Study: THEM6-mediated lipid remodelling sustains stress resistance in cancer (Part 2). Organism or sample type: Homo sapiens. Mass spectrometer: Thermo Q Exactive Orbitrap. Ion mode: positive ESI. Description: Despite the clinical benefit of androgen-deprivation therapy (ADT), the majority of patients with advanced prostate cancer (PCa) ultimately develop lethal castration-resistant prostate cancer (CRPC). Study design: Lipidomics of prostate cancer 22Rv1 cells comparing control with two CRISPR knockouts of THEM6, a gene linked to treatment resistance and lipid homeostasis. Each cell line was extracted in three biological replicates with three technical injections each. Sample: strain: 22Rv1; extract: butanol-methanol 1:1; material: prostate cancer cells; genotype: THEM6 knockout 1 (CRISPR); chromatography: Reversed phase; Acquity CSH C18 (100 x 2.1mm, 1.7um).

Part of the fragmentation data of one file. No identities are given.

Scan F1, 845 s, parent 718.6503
#1 168.8653|79
#2 177.1897|86
#3 440.5026|100
#4 575.8622|96

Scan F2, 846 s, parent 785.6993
#1 59.0494|10
#2 96.0618|6
#3 245.0088|6
#4 270.8276|7
#5 494.5383|7
#6 554.6450|6
#7 668.0545|7
#8 785.6944|100

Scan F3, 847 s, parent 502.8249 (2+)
#1 88.1121|15
#2 164.9300|30
#3 266.8775|21
#4 284.8884|60
#5 284.9187|3
#6 306.8709|13
#7 368.8256|29
#8 382.8663|3
#9 386.8369|100
#10 404.8474|86

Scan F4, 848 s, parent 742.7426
#1 53.0537|5
#2 59.0494|8
#3 145.0413|5
#4 355.7019|7
#5 510.7705|43
#6 516.2865|6
#7 528.7780|100
#8 546.7902|57

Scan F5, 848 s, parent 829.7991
#1 71.0856|3
#2 81.0701|3
#3 83.0855|3
#4 95.0858|5
#5 109.1011|3
#6 225.2215|8
#7 272.2964|4
#8 523.4720|42
#9 570.5472|100
#10 571.5477|3

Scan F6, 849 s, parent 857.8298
#1 61.5612|66
#2 65.8504|63
#3 83.4863|76
#4 135.2217|86
#5 200.5896|88
#6 295.9292|82
#7 296.1748|83
#8 607.7951|100

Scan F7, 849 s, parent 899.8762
#1 88.0756|3
#2 88.1121|100
#3 578.5203|3

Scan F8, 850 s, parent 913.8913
#1 68.3992|3
#2 77.4603|4
#3 84.0017|3
#4 85.1012|4
#5 99.6833|3
#6 102.1278|100
#7 123.3868|3
#8 133.4919|3

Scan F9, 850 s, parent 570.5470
#1 57.0702|9
#2 67.0547|5
#3 71.0855|5
#4 81.0698|6
#5 81.9524|4
#6 89.0598|8
#7 95.0857|5
#8 101.9752|5
#9 121.1013|6
#10 122.1033|5
#11 135.1168|5
#12 225.2212|8
#13 274.1404|5
#14 570.5481|100

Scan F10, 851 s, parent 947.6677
#1 72.0091|3
#2 88.1122|14
#3 94.9463|3
#4 124.9371|6
#5 142.9482|100
#6 543.8444|3
#7 622.5731|5
#8 827.7008|22
#9 933.5219|4

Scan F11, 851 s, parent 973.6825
#1 76.0598|4
#2 142.9481|100
#3 291.8295|5
#4 364.3278|5
#5 373.1415|6
#6 660.2827|6
#7 853.7295|41
#8 919.7750|5

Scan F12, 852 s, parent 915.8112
#1 102.1276|100
#2 505.0157|63
#3 761.7028|75
#4 788.4401|66

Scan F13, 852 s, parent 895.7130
#1 63.9952|7
#2 88.1122|100
#3 89.1156|11
#4 681.9596|12

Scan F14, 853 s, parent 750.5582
#1 67.0849|2
#2 88.1122|100
#3 98.9557|2
#4 100.0811|2
#5 315.0685|2
#6 333.2524|2
#7 373.6919|3
#8 467.9854|2
#9 686.4504|2

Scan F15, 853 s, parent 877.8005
#1 72.1024|9
#2 182.2159|10
#3 512.8626|10
#4 534.3129|10
#5 576.5053|45
#6 577.5104|100
#7 578.5105|66
#8 605.5391|45
#9 606.5435|17
#10 737.1802|10
#11 788.0147|10

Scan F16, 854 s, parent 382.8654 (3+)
#1 142.9481|9
#2 164.9299|68
#3 244.8960|6
#4 262.9068|19
#5 266.8781|45
#6 284.8886|100
#7 346.8437|5
#8 364.8551|7
#9 382.8651|3

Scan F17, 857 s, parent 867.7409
#1 114.0498|4
#2 376.3023|4
#3 585.4843|6
#4 624.1223|5
#5 830.1547|5
#6 867.7403|100

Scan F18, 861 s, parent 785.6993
#1 68.9534|5
#2 410.2322|6
#3 555.2597|7
#4 785.7014|100

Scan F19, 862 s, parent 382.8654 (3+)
#1 142.9480|9
#2 164.9299|67
#3 244.8961|5
#4 262.9066|18
#5 266.8777|45
#6 284.8885|100
#7 346.8456|3
#8 364.8554|5
#9 382.8640|2

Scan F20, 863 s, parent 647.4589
#1 80.9723|2
#2 125.1035|2
#3 427.5249|2
#4 441.2948|4
#5 647.4587|100

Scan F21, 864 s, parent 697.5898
#1 56.9537|7
#2 78.8776|6
#3 329.2441|52
#4 571.7564|8
#5 697.5879|100

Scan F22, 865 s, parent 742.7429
#1 59.0494|7
#2 142.9466|7
#3 372.6957|7
#4 408.8174|15
#5 426.8291|12
#6 429.5157|8
#7 443.3952|10
#8 510.7684|53
#9 528.7779|100
#10 546.7892|86

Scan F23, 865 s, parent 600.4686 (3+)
#1 133.0859|18
#2 164.9300|4
#3 177.1115|11
#4 221.1369|3
#5 246.3133|2
#6 284.8896|5
#7 340.7816|2
#8 368.8257|4
#9 386.8367|27
#10 404.8470|100
#11 415.2542|33
#12 420.5207|2
#13 487.1476|3
#14 502.8280|4
#15 600.4717|9
#16 657.8253|3
#17 783.5300|3
#18 1500.6382|3

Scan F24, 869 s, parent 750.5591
#1 88.1121|100
#2 101.1024|2
#3 336.9413|2
#4 409.3182|2
#5 495.3081|2

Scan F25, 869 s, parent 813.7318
#1 178.9478|7
#2 279.9894|8
#3 323.6740|8
#4 343.9927|8
#5 542.4741|8
#6 561.7010|9
#7 587.2820|9
#8 633.2020|8
#9 813.7263|100

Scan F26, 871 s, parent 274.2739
#1 88.0762|1
#2 91.3748|3
#3 274.2739|100

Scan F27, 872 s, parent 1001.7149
#1 113.8933|2
#2 124.9374|4
#3 142.9481|100
#4 205.2519|2
#5 411.3411|3
#6 599.5006|3
#7 881.7529|38

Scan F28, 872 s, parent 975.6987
#1 88.1122|21
#2 111.0989|3
#3 124.9376|3
#4 142.9482|100
#5 249.9081|2
#6 262.9622|3
#7 267.1047|3
#8 316.9972|2
#9 420.4786|3
#10 436.4119|2
#11 588.2064|3
#12 592.3764|3
#13 855.7376|30

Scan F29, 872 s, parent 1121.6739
#1 81.9883|4
#2 164.9300|100
#3 244.8961|51
#4 262.9067|86
#5 395.1319|6
#6 881.7480|27

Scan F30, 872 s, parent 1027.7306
#1 82.0270|5
#2 99.8571|5
#3 142.9480|100
#4 147.1444|5
#5 191.0142|6
#6 625.5093|7
#7 907.7723|56
#8 951.9362|7

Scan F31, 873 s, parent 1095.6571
#1 84.8720|4
#2 87.9004|5
#3 91.9182|5
#4 142.0205|6
#5 142.9482|7
#6 164.9299|100
#7 211.1194|6
#8 244.8957|48
#9 262.9062|90
#10 363.0419|5
#11 406.4526|5
#12 853.2355|5
#13 855.7361|16
#14 869.1418|5

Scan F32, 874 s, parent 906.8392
#1 70.0461|3
#2 74.0603|3
#3 74.0965|100
#4 85.9954|3
#5 90.0572|3
#6 95.0857|4
#7 107.0864|3
#8 314.0754|4
#9 603.5331|19
#10 604.5380|8
#11 605.5419|30
#12 606.5461|47
#13 607.5450|25
#14 625.5187|26

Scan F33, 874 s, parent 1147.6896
#1 91.0686|9
#2 113.0324|11
#3 164.9301|100
#4 244.8967|44
#5 254.9355|14
#6 262.9060|94
#7 269.1885|11
#8 272.8328|11
#9 313.2946|11
#10 701.0221|10
#11 755.6293|11
#12 772.9189|10
#13 907.7712|40
#14 931.2302|10
#15 1144.1541|11

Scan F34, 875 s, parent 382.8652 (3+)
#1 142.9481|9
#2 164.9300|62
#3 244.8965|7
#4 262.9066|16
#5 266.8782|41
#6 284.8887|100
#7 346.8443|3
#8 364.8542|5
#9 382.8655|2

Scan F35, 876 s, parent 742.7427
#1 59.0496|7
#2 130.9101|6
#3 196.1510|7
#4 426.8300|9
#5 448.8114|9
#6 485.6569|8
#7 510.7655|46
#8 528.7783|100
#9 546.7913|60
#10 556.4850|9

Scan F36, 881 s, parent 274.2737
#1 106.0862|1
#2 209.9134|1
#3 274.2740|100

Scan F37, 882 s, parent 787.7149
#1 59.8932|2
#2 137.9818|3
#3 461.8172|3
#4 465.3588|3
#5 787.7151|100

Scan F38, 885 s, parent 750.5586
#1 59.0496|2
#2 88.1122|100
#3 111.9122|2
#4 116.9293|2
#5 164.9160|3
#6 194.0752|2
#7 261.2112|2
#8 356.8062|2
#9 494.6508|2

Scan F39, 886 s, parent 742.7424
#1 59.0495|6
#2 75.0643|5
#3 342.8329|6
#4 375.0903|6
#5 408.8186|9
#6 426.8296|9
#7 510.7660|42
#8 528.7765|100
#9 546.7913|73
#10 693.8593|6

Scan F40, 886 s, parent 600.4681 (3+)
#1 133.0859|19
#2 164.9303|4
#3 177.1121|9
#4 277.2285|2
#5 284.8889|9
#6 345.0141|2
#7 371.2269|2
#8 382.8687|3
#9 386.8370|28
#10 404.8473|100
#11 415.2542|41
#12 502.8286|3
#13 600.4683|10
#14 1389.0096|3
#15 1408.3118|3

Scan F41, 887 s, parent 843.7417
#1 78.0366|14
#2 93.0033|15
#3 196.7715|17
#4 387.8460|18
#5 483.9641|17
#6 501.2786|16
#7 738.6695|19
#8 790.4926|17
#9 843.7325|100

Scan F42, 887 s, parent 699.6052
#1 68.8981|20
#2 103.9094|23
#3 128.0890|23
#4 331.2603|43
#5 442.5112|23
#6 493.1696|26
#7 640.7365|22
#8 699.6053|100

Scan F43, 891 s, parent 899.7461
#1 105.8696|47
#2 216.2102|46
#3 505.9968|52
#4 744.4355|64
#5 899.7540|100

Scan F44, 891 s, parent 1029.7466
#1 142.9480|100
#2 346.0310|5
#3 691.7505|5
#4 761.4929|5
#5 909.7876|45
#6 995.6216|5

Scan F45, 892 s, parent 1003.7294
#1 88.1121|16
#2 142.9481|100
#3 151.8343|4
#4 883.7750|32

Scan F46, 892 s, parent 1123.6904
#1 107.0162|4
#2 142.9483|8
#3 164.9299|100
#4 188.8473|5
#5 244.8967|33
#6 262.9071|68
#7 541.1287|7
#8 883.7626|22
#9 931.0622|7

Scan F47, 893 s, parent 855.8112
#1 81.9806|5
#2 106.8965|5
#3 199.9813|5
#4 262.2747|6
#5 354.1741|5
#6 545.6763|6
#7 552.5023|26
#8 553.5085|71
#9 554.5126|30
#10 580.5389|49
#11 581.5419|100
#12 582.5451|75

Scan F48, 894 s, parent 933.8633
#1 74.0966|55
#2 244.7331|48
#3 270.2618|56
#4 606.5386|64
#5 632.5642|66
#6 633.5756|100
#7 634.5746|96
#8 707.9713|59
#9 812.5222|64

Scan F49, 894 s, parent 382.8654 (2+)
#1 91.3748|2
#2 142.9479|12
#3 164.9300|89
#4 244.8968|8
#5 262.9064|18
#6 266.8782|52
#7 284.8888|100
#8 346.8448|4
#9 364.8566|3

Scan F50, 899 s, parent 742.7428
#1 57.0189|5
#2 59.0495|5
#3 62.0493|5
#4 119.8874|5
#5 151.0789|6
#6 426.8250|7
#7 448.8141|8
#8 510.7666|40
#9 528.7781|100
#10 546.7903|66
#11 608.7294|7

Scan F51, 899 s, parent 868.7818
#1 84.0546|2
#2 437.3821|2
#3 566.5280|4
#4 567.5270|3
#5 580.5420|3
#6 594.5577|7
#7 595.5596|3
#8 868.7799|100

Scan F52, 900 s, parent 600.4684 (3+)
#1 133.0859|20
#2 164.9301|3
#3 177.1119|13
#4 221.1392|3
#5 266.8791|2
#6 284.8894|8
#7 340.3886|2
#8 368.8258|2
#9 371.2266|2
#10 386.8379|28
#11 404.8477|100
#12 415.2534|40
#13 600.4692|13
#14 746.4612|3
#15 869.2680|3
#16 956.6707|2
#17 1415.4692|2

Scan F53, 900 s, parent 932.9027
#1 88.1122|100
#2 379.8311|4
#3 396.1553|5
#4 702.4901|4

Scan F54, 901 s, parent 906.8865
#1 88.1121|100
#2 598.4864|2
#3 607.5557|2

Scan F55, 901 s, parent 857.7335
#1 75.0547|30
#2 75.0586|27
#3 102.9813|23
#4 131.8411|25
#5 134.0211|26
#6 176.8742|30
#7 311.6616|27
#8 311.7000|28
#9 415.0939|29
#10 697.0922|29
#11 786.0321|28
#12 857.7438|100

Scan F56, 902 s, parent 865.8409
#1 71.9823|60
#2 85.1014|81
#3 186.9111|65
#4 210.9738|62
#5 306.7400|79
#6 565.5238|100
#7 579.5305|78
#8 609.8344|75
#9 710.3035|73
#10 781.8769|76
#11 845.8687|73

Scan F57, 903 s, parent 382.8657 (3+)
#1 142.9482|8
#2 164.9300|66
#3 244.8961|7
#4 262.9068|20
#5 266.8782|40
#6 284.8888|100
#7 346.8441|4
#8 364.8547|5
#9 382.8652|3

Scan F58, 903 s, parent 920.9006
#1 85.1009|7
#2 102.1278|100
#3 415.3607|6
#4 465.1499|5

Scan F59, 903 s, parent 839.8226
#1 71.6540|47
#2 84.6890|50
#3 91.3739|100
#4 296.0790|55
#5 307.2763|56
#6 566.5363|58

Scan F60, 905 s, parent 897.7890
#1 83.9249|13
#2 109.1474|11
#3 183.1407|13
#4 199.9947|12
#5 242.0586|14
#6 516.2227|15
#7 897.7943|100

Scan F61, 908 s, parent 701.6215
#1 59.0495|29
#2 118.9877|18
#3 166.9793|19
#4 195.0253|21
#5 266.3261|19
#6 333.2762|38
#7 336.1458|20
#8 398.0857|20
#9 437.7737|27
#10 701.6172|100

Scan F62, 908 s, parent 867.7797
#1 62.2345|9
#2 69.6985|9
#3 97.1875|10
#4 108.6966|11
#5 112.3309|10
#6 130.5255|12
#7 160.3306|13
#8 163.7368|10
#9 212.5845|12
#10 316.0670|12
#11 867.7761|100

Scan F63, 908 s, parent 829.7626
#1 148.0003|7
#2 272.9283|7
#3 409.1068|8
#4 522.4522|9
#5 829.7606|100

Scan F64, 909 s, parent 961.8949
#1 84.9588|65
#2 552.2389|74
#3 577.5986|86
#4 662.6036|100
#5 864.0851|70

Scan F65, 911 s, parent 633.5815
#1 87.9900|15
#2 172.0197|19
#3 518.3588|17
#4 633.5803|100

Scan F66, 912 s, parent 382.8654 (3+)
#1 142.9482|9
#2 164.9300|69
#3 244.8967|6
#4 262.9066|16
#5 266.8782|44
#6 284.8887|100
#7 346.8437|3
#8 364.8551|6
#9 382.8649|3

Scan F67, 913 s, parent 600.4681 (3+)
#1 133.0860|25
#2 164.9302|3
#3 177.1118|13
#4 221.1375|4
#5 284.8885|6
#6 334.1199|2
#7 371.2258|2
#8 386.8365|33
#9 404.8472|100
#10 415.2543|48
#11 448.9731|3
#12 502.8241|9
#13 600.4707|10
#14 651.9258|3
#15 1387.9259|4

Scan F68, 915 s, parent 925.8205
#1 185.9144|7
#2 229.8202|6
#3 287.3590|6
#4 299.8440|5
#5 311.2370|6
#6 417.8109|7
#7 532.5503|6
#8 925.8235|100

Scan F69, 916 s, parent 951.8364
#1 73.0352|5
#2 88.1121|7
#3 127.1409|6
#4 295.1969|9
#5 411.4031|6
#6 951.8369|100

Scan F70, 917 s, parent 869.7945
#1 248.8654|2
#2 287.2931|2
#3 555.8372|2
#4 869.7925|100

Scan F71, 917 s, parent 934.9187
#1 84.8483|3
#2 87.8843|3
#3 88.1121|100
#4 91.8233|3
#5 110.6916|3
#6 129.1886|3

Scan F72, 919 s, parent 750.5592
#1 88.1121|100
#2 151.9120|2
#3 170.8854|2
#4 380.1079|2
#5 603.5259|2

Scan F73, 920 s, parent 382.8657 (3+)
#1 142.9480|9
#2 164.9300|65
#3 244.8963|6
#4 262.9065|17
#5 266.8780|45
#6 284.8886|100
#7 346.8443|3
#8 364.8553|4
#9 382.8643|4

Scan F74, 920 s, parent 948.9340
#1 66.0237|5
#2 89.0552|6
#3 102.1277|100
#4 124.1458|6
#5 214.8624|6
#6 398.8918|7
#7 671.0934|8
